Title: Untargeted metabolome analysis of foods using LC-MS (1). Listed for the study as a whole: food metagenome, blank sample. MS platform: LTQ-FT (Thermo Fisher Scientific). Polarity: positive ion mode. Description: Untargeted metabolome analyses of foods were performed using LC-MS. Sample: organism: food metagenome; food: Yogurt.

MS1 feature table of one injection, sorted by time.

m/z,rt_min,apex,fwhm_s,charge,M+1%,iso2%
1019.042,47.21,1.3e5,19,-,-,-
1013.784,47.21,1.3e5,21,-,-,-
1046.259,47.21,1.3e5,25,-,-,-
1460.525,47.21,1.1e5,31,-,-,-
1046.559,47.21,1.1e5,23,-,-,-
739.399,47.21,1.1e5,16,-,-,-
979.280,47.21,1.0e5,23,-,-,-
1090.481,47.21,8.7e4,23,-,-,-
1046.062,47.24,2.0e5,18,-,-,-
1360.609,47.24,1.6e5,25,-,-,-
1162.064,47.24,1.6e5,23,3,146,-
1035.305,47.24,1.3e5,23,2,120,-
739.601,47.24,1.2e5,13,-,-,-
1298.355,47.24,1.2e5,36,-,-,-
1111.317,47.24,1.2e5,35,-,-,-
1460.403,47.24,1.2e5,23,-,-,-
951.328,47.24,1.1e5,14,-,-,-
951.509,47.24,1.1e5,15,-,-,-
1333.933,47.24,9.8e4,33,-,-,-
1111.775,47.24,9.4e4,30,-,-,-
1209.422,47.24,9.4e4,25,3,142,-
1018.958,47.24,9.0e4,28,-,-,-
1035.056,47.24,8.2e4,14,-,-,-
1201.440,47.24,8.0e4,26,-,-,-
992.944,47.24,7.9e4,13,-,-,-
1307.193,47.27,2.7e5,13,-,-,-
1061.110,47.27,1.9e5,25,-,-,-
1307.689,47.27,1.8e5,15,-,-,-
1014.785,47.27,1.8e5,27,-,-,-
1035.557,47.27,1.7e5,21,2,73,-
1045.957,47.27,1.7e5,14,-,-,-
1307.574,47.27,1.6e5,13,-,-,-
1162.179,47.27,1.6e5,23,3,106,-
1360.727,47.27,1.6e5,11,-,-,-
1296.135,47.27,1.5e5,11,-,-,-
1167.323,47.27,1.4e5,16,-,-,-
789.134,47.27,1.3e5,44,-,-,-
899.479,47.27,1.3e5,20,2,69,-
1308.371,47.27,1.2e5,11,-,-,-
1200.842,47.27,1.2e5,16,-,-,-
1307.316,47.27,1.2e5,20,-,-,-
1358.169,47.27,1.1e5,23,-,-,-
1088.483,47.27,1.0e5,27,2,153,-
1088.384,47.27,1.0e5,16,-,-,-
1061.473,47.27,9.9e4,22,-,-,-
1045.857,47.27,9.3e4,16,2,175,-
1111.683,47.27,8.8e4,33,-,-,-
424.926,47.27,8.7e4,60,-,-,-
854.851,47.27,8.1e4,27,-,-,-
502.184,47.27,6.4e4,20,-,-,-
1356.724,47.30,2.1e5,28,-,-,-
1296.683,47.30,2.0e5,9,-,-,-
1046.160,47.30,2.0e5,22,-,-,-
935.990,47.30,1.9e5,26,-,-,-
1110.225,47.30,1.9e5,15,-,-,-
1307.450,47.30,1.8e5,23,-,-,-
1209.537,47.30,1.7e5,18,-,-,-
1209.311,47.30,1.5e5,18,3,134,-
1459.025,47.30,1.4e5,23,-,-,-
1088.684,47.30,1.4e5,15,-,-,-
1220.754,47.30,1.4e5,16,-,-,-
1296.237,47.30,1.3e5,9,-,-,-
1360.354,47.30,1.2e5,7,2,120,-
1297.020,47.30,1.2e5,30,-,-,-
785.422,47.30,1.0e5,21,-,-,-
1358.388,47.30,1.0e5,21,-,-,-
989.892,47.30,8.6e4,13,-,-,-
1057.555,47.30,7.8e4,14,-,-,-
1209.869,47.30,7.7e4,11,-,-,-
1246.648,47.30,6.2e4,9,-,-,-
981.027,47.33,3.2e5,19,-,-,-
1458.402,47.33,2.6e5,20,2,93,-
1061.019,47.33,2.6e5,22,-,-,-
1162.290,47.33,2.2e5,19,-,-,-
1166.718,47.33,2.1e5,16,2,126,-
1088.581,47.33,1.6e5,23,2,87,-
1091.764,47.33,1.5e5,21,-,-,-
1162.160,47.33,1.4e5,22,-,-,-
891.504,47.33,1.4e5,11,2,134,-
1162.619,47.33,1.2e5,30,-,-,-
552.400,47.33,1.1e5,37,-,-,-
939.347,47.33,1.1e5,20,-,-,-
1088.674,47.33,1.0e5,16,-,-,-
951.236,47.33,9.9e4,18,-,-,-
394.575,47.33,9.6e4,32,-,-,-
989.620,47.33,9.1e4,11,-,-,-
785.221,47.33,8.9e4,19,-,-,-
1221.452,47.33,8.1e4,7,-,-,-
920.651,47.33,7.7e4,18,-,-,-
460.336,47.33,7.0e4,20,-,-,-
1019.128,47.33,6.9e4,30,-,-,-
1104.770,47.33,6.6e4,20,-,-,-
1167.117,47.36,3.3e5,11,-,-,-
1110.045,47.36,3.0e5,7,-,-,-
1458.151,47.36,1.9e5,18,2,152,-
1167.418,47.36,1.7e5,18,-,-,-
1209.588,47.36,1.6e5,13,-,-,-
1017.712,47.36,1.6e5,15,-,-,-
990.029,47.36,1.5e5,9,-,-,-
972.684,47.36,1.4e5,21,-,-,-
1209.698,47.36,1.3e5,13,-,-,-
1060.747,47.36,1.3e5,30,-,-,-
1360.479,47.36,1.3e5,20,-,-,-
991.090,47.36,1.3e5,18,-,-,-
1386.521,47.36,1.2e5,18,-,-,-
1166.619,47.36,1.1e5,20,-,-,-
1307.947,47.36,1.0e5,16,-,-,-
1161.841,47.36,6.8e4,15,-,-,-
917.997,47.36,6.0e4,11,-,-,-
1458.276,47.39,2.5e5,22,-,-,-
990.804,47.39,2.5e5,18,-,-,-
1296.249,47.39,2.4e5,12,3,129,-
1060.928,47.39,2.4e5,25,-,-,-
1458.777,47.39,2.1e5,20,-,-,-
1088.632,47.39,2.1e5,13,-,-,-
1154.934,47.39,2.1e5,13,3,280,-
1296.807,47.39,2.0e5,18,-,-,-
1061.292,47.39,1.8e5,20,-,-,-
989.845,47.39,1.7e5,16,-,-,-
990.947,47.39,1.6e5,18,-,-,-
1209.918,47.39,1.6e5,9,-,-,-
1360.412,47.39,1.6e5,11,-,-,-
972.599,47.39,1.6e5,20,-,-,-
1221.057,47.39,1.5e5,25,-,-,-
989.938,47.39,1.4e5,11,-,-,-
866.953,47.39,1.4e5,16,-,-,-
1356.838,47.39,1.4e5,49,-,-,-
1017.878,47.39,1.4e5,32,-,-,-
1307.824,47.39,1.3e5,20,-,-,-
1110.319,47.39,1.3e5,21,-,-,-
939.501,47.39,1.2e5,30,-,-,-
939.424,47.39,1.1e5,18,-,-,-
1236.629,47.39,1.1e5,26,-,-,-
1386.122,47.39,1.1e5,16,-,-,-
1167.515,47.39,9.4e4,18,-,-,-
1211.482,47.39,8.9e4,11,-,-,-
1062.652,47.39,8.0e4,18,-,-,-
1316.486,47.39,7.9e4,11,-,-,-
1236.832,47.39,7.6e4,9,-,-,-
989.664,47.39,7.6e4,16,-,-,-
1017.292,47.39,7.4e4,9,-,-,-
632.857,47.39,6.6e4,11,-,-,-
1154.767,47.39,6.3e4,13,-,-,-
1385.918,47.39,6.0e4,13,-,-,-
1155.102,47.42,3.2e5,16,3,173,-
1458.526,47.42,3.0e5,22,-,-,-
1167.021,47.42,2.8e5,27,-,-,-
1088.831,47.42,2.8e5,14,-,-,-
1296.469,47.42,2.6e5,25,-,-,-
1296.693,47.42,2.4e5,17,-,-,-
1166.819,47.42,2.4e5,27,2,76,-
1089.033,47.42,2.1e5,12,-,-,-
1221.042,47.42,2.0e5,9,-,-,-
1088.431,47.42,1.9e5,9,2,151,-
1209.479,47.42,1.8e5,14,-,-,-
866.828,47.42,1.8e5,11,-,-,-
1209.813,47.42,1.7e5,14,-,-,-
1360.537,47.42,1.4e5,13,-,-,-
1220.855,47.42,1.3e5,37,2,75,-
1296.330,47.42,1.1e5,14,3,140,-
1090.431,47.42,1.1e5,16,-,-,-
1358.601,47.42,1.1e5,11,-,-,-
866.577,47.42,1.0e5,11,2,97,-
1162.845,47.42,9.7e4,28,-,-,-
1297.135,47.42,8.5e4,17,-,-,-
424.934,47.42,7.4e4,16,-,-,-
394.582,47.42,7.2e4,16,-,-,-
1088.730,47.45,2.7e5,11,-,-,-
1356.502,47.45,2.4e5,25,-,-,-
1061.202,47.45,2.3e5,18,-,-,-
1360.793,47.45,1.7e5,11,-,-,-
1356.280,47.45,1.6e5,28,3,124,-
989.756,47.45,1.2e5,18,3,146,-
972.515,47.45,1.1e5,28,3,157,-
1211.368,47.45,1.0e5,9,-,-,-
1220.651,47.45,9.2e4,26,-,-,-
1458.026,47.45,8.6e4,28,-,-,-
1220.952,47.48,2.2e5,14,-,-,-
1296.362,47.48,2.1e5,20,-,-,-
1017.629,47.48,1.9e5,25,-,-,-
1356.392,47.48,1.6e5,38,-,-,-
1360.659,47.48,1.4e5,19,-,-,-
1061.381,47.48,1.3e5,22,-,-,-
1017.459,47.48,1.3e5,42,3,168,-
1221.252,47.48,1.1e5,18,-,-,-
1089.232,47.48,1.1e5,9,-,-,-
754.415,47.48,1.0e5,12,-,-,-
1088.782,47.48,9.5e4,28,-,-,-
940.733,47.48,8.7e4,14,-,-,-
683.864,47.51,2.5e5,14,2,70,-
1060.836,47.51,2.0e5,32,-,-,-
1017.376,47.51,1.2e5,16,-,-,-
972.436,47.51,1.1e5,25,3,117,-
1331.711,47.51,8.0e4,19,-,-,-
1497.798,47.51,7.0e4,17,-,-,-
1198.439,47.51,6.9e4,14,-,-,-
1117.835,47.54,2.1e5,21,2,111,-
1109.955,47.54,2.1e5,35,-,-,-
1175.359,47.54,1.4e5,19,2,144,-
1125.638,47.54,1.2e5,14,2,126,-
1126.390,47.54,1.1e5,12,-,-,-
1480.799,47.54,1.0e5,21,-,-,-
938.274,47.54,1.0e5,17,2,107,-
940.888,47.54,1.0e5,12,-,-,-
901.113,47.54,9.8e4,12,-,-,-
1017.961,47.54,9.4e4,23,-,-,-
819.950,47.54,9.0e4,9,2,126,-
1165.324,47.54,7.0e4,8,-,-,-
1118.087,47.57,2.4e5,21,2,76,-
1175.610,47.57,2.2e5,17,-,-,-
1125.889,47.57,1.6e5,14,-,-,-
967.621,47.57,1.4e5,10,-,-,-
1109.774,47.57,1.3e5,33,-,-,-
423.261,47.57,1.3e5,12,-,-,-
1176.109,47.57,1.2e5,21,-,-,-
938.524,47.57,1.1e5,14,2,81,-
1289.656,47.57,1.0e5,10,2,107,-
1289.491,47.57,9.9e4,10,3,130,-
1165.120,47.57,9.8e4,13,-,-,-
1339.606,47.57,9.0e4,12,-,-,-
845.516,47.59,3.0e5,14,1,40,-
573.339,47.59,2.0e5,15,3,104,-
911.721,47.59,1.2e5,21,-,-,-
1289.995,47.59,1.1e5,14,-,-,-
1150.350,47.59,8.8e4,13,-,-,-
968.000,47.59,6.4e4,7,-,-,-
575.979,47.62,2.8e5,7,3,78,-
1221.154,47.62,1.5e5,28,-,-,-
1110.230,47.62,1.2e5,24,-,-,-
962.503,47.62,1.0e5,12,-,-,-
682.428,47.62,8.2e4,8,-,-,-
1165.025,47.62,7.2e4,8,-,-,-
1198.639,47.62,6.7e4,22,-,-,-
871.980,47.65,3.1e5,12,2,95,-
576.648,47.65,1.5e5,10,-,-,-
987.784,47.65,1.5e5,36,-,-,-
1356.170,47.65,1.4e5,35,-,-,-
1077.490,47.65,1.2e5,13,-,-,-
1044.822,47.65,1.2e5,17,-,-,-
1110.591,47.65,9.8e4,15,-,-,-
1331.818,47.65,9.4e4,14,-,-,-
1045.071,47.65,8.9e4,15,-,-,-
1316.374,47.65,7.5e4,35,-,-,-
894.671,47.65,7.1e4,10,-,-,-
1044.570,47.68,2.0e5,12,-,-,-
911.801,47.68,1.4e5,15,-,-,-
1236.430,47.68,1.1e5,24,-,-,-
965.095,47.68,9.7e4,8,-,-,-
1256.557,47.68,7.9e4,14,-,-,-
394.586,47.68,7.6e4,8,-,-,-
977.539,47.68,6.9e4,7,-,-,-
1184.738,47.68,6.5e4,12,-,-,-
460.350,47.68,6.1e4,8,-,-,-
1480.675,47.68,6.1e4,12,-,-,-
1256.843,47.71,2.0e5,17,-,-,-
1075.926,47.71,1.8e5,15,-,-,-
783.504,47.71,1.6e5,10,-,-,-
1256.699,47.71,1.3e5,21,-,-,-
1076.209,47.71,1.3e5,7,-,-,-
1481.048,47.71,1.0e5,26,-,-,-
1150.596,47.71,9.7e4,17,-,-,-
977.986,47.71,9.1e4,12,-,-,-
1085.606,47.71,8.5e4,14,-,-,-
879.989,47.71,8.4e4,10,-,-,-
1331.599,47.71,8.1e4,19,-,-,-
1111.506,47.71,7.3e4,15,-,-,-
1339.825,47.71,6.5e4,13,-,-,-
910.724,47.74,2.5e5,10,-,-,-
1479.302,47.74,2.3e5,16,-,-,-
845.673,47.74,2.0e5,24,-,-,-
1495.671,47.74,2.0e5,7,-,-,-
911.879,47.74,1.6e5,10,-,-,-
1478.548,47.74,1.5e5,27,2,239,-
986.784,47.74,1.5e5,34,-,-,-
1256.987,47.74,1.4e5,17,-,-,-
1099.986,47.74,1.4e5,24,-,-,-
1196.640,47.74,1.4e5,14,2,97,-
1496.176,47.74,1.4e5,9,-,-,-
1044.319,47.74,1.2e5,17,1,51,-
911.569,47.74,1.2e5,9,-,-,-
1088.130,47.74,1.2e5,24,-,-,-
977.766,47.74,1.1e5,15,-,-,-
1496.055,47.74,1.1e5,22,-,-,-
911.955,47.74,1.0e5,10,-,-,-
1236.231,47.74,1.0e5,33,-,-,-
1480.922,47.74,9.1e4,35,-,-,-
1257.130,47.74,8.9e4,12,-,-,-
1107.767,47.74,7.2e4,14,-,-,-
988.948,47.74,6.9e4,22,-,-,-
910.417,47.76,3.1e5,21,-,-,-
910.262,47.76,2.5e5,17,-,-,-
910.647,47.76,2.4e5,22,-,-,-
987.618,47.76,2.4e5,27,-,-,-
1478.674,47.76,2.3e5,21,2,123,-
1110.140,47.76,1.9e5,40,-,-,-
548.309,47.76,1.4e5,10,2,77,-
1369.487,47.76,1.4e5,12,-,-,-
880.089,47.76,1.4e5,12,-,-,-
1329.939,47.76,1.2e5,36,-,-,-
1240.695,47.76,1.2e5,10,-,-,-
1478.422,47.76,1.1e5,17,2,247,-
1495.924,47.76,1.1e5,17,-,-,-
880.289,47.76,9.9e4,15,-,-,-
1240.407,47.76,9.6e4,12,-,-,-
1128.249,47.76,9.2e4,7,-,-,-
997.860,47.76,9.0e4,8,-,-,-
1369.989,47.76,8.8e4,8,-,-,-
1184.936,47.76,8.6e4,30,-,-,-
910.339,47.79,2.7e5,15,-,-,-
1315.159,47.79,2.6e5,27,-,-,-
1196.842,47.79,2.0e5,19,-,-,-
1095.789,47.79,1.8e5,9,-,-,-
1100.111,47.79,1.7e5,24,-,-,-
1315.017,47.79,1.4e5,22,-,-,-
1099.862,47.79,1.4e5,14,-,-,-
1099.734,47.79,1.4e5,20,2,99,-
1378.907,47.79,1.4e5,12,-,-,-
1085.729,47.79,1.4e5,14,-,-,-
1077.312,47.79,1.3e5,34,-,-,-
910.878,47.79,1.3e5,17,-,-,-
911.029,47.79,1.1e5,14,-,-,-
1369.739,47.79,1.1e5,10,-,-,-
1035.299,47.79,1.0e5,14,2,178,-
1096.188,47.79,9.3e4,9,-,-,-
1076.222,47.82,2.2e5,27,1,76,-
1183.841,47.82,2.0e5,22,-,-,-
1329.829,47.82,2.0e5,19,-,-,-
1075.489,47.82,1.8e5,15,-,-,-
1088.308,47.82,1.8e5,17,-,-,-
1077.583,47.82,1.7e5,14,-,-,-
845.385,47.82,1.6e5,22,2,63,-
1379.103,47.82,1.4e5,10,-,-,-
1329.716,47.85,3.0e5,22,-,-,-
845.602,47.85,2.8e5,19,-,-,-
613.784,47.85,2.7e5,14,-,-,-
1183.644,47.85,2.3e5,31,-,-,-
1330.161,47.85,1.9e5,34,-,-,-
1329.609,47.85,1.7e5,32,-,-,-
1196.942,47.85,1.6e5,17,-,-,-
1378.505,47.85,1.3e5,17,-,-,-
1088.673,47.85,1.2e5,20,-,-,-
1330.381,47.85,1.2e5,12,-,-,-
1077.492,47.85,1.2e5,33,-,-,-
1087.944,47.85,1.2e5,26,-,-,-
1046.965,47.85,1.1e5,9,-,-,-
1496.299,47.85,9.6e4,10,-,-,-
1085.476,47.85,9.6e4,19,-,-,-
1289.286,47.85,8.8e4,12,-,-,-
1316.707,47.85,8.7e4,31,-,-,-
1379.308,47.85,8.5e4,7,-,-,-
1088.491,47.88,2.7e5,19,-,-,-
1183.042,47.88,2.7e5,19,-,-,-
1076.312,47.88,2.7e5,24,-,-,-
1064.254,47.88,2.0e5,27,-,-,-
1077.403,47.88,1.8e5,14,-,-,-
1329.495,47.88,1.8e5,19,-,-,-
1089.670,47.88,1.5e5,15,-,-,-
1107.957,47.88,1.3e5,38,-,-,-
987.451,47.88,1.3e5,53,2,116,-
1013.289,47.88,1.2e5,10,-,-,-
966.116,47.88,1.2e5,27,-,-,-
845.744,47.88,1.2e5,38,-,-,-
977.656,47.88,9.8e4,14,-,-,-
518.088,47.88,9.2e4,24,2,88,-
789.227,47.88,8.4e4,24,-,-,-
1003.225,47.88,8.3e4,21,-,-,-
1003.805,47.88,7.8e4,9,-,-,-
562.510,47.88,7.4e4,19,-,-,-
614.738,47.91,3.1e5,22,-,-,-
563.832,47.91,2.9e5,22,-,-,-
959.672,47.91,2.8e5,24,-,-,-
987.703,47.91,2.8e5,17,-,-,-
1283.894,47.91,2.8e5,12,3,203,-
967.415,47.91,2.8e5,24,-,-,-
748.639,47.91,2.7e5,20,-,-,-
789.140,47.91,2.7e5,24,-,-,-
612.644,47.91,2.7e5,24,-,-,-
552.406,47.91,2.6e5,12,-,-,-
1088.221,47.91,2.6e5,19,-,-,-
673.218,47.91,2.6e5,24,-,-,-
1330.052,47.91,2.5e5,14,-,-,-
677.019,47.91,2.3e5,24,-,-,-
560.319,47.91,2.3e5,26,-,-,-
985.948,47.91,2.1e5,21,-,-,-
1122.353,47.91,2.1e5,24,-,-,-
675.747,47.91,2.0e5,24,-,-,-
424.931,47.91,2.0e5,12,-,-,-
1125.866,47.91,1.9e5,21,-,-,-
845.316,47.91,1.9e5,24,-,-,-
841.121,47.91,1.9e5,20,-,-,-
1088.021,47.91,1.8e5,5,-,-,-
519.210,47.91,1.8e5,26,2,66,-
920.654,47.91,1.7e5,27,-,-,-
1314.271,47.91,1.7e5,32,3,316,-
781.419,47.91,1.6e5,14,-,-,-
846.067,47.91,1.6e5,19,-,-,-
671.960,47.91,1.5e5,24,-,-,-
674.480,47.91,1.5e5,22,-,-,-
782.022,47.91,1.5e5,15,-,-,-
1065.817,47.91,1.4e5,17,-,-,-
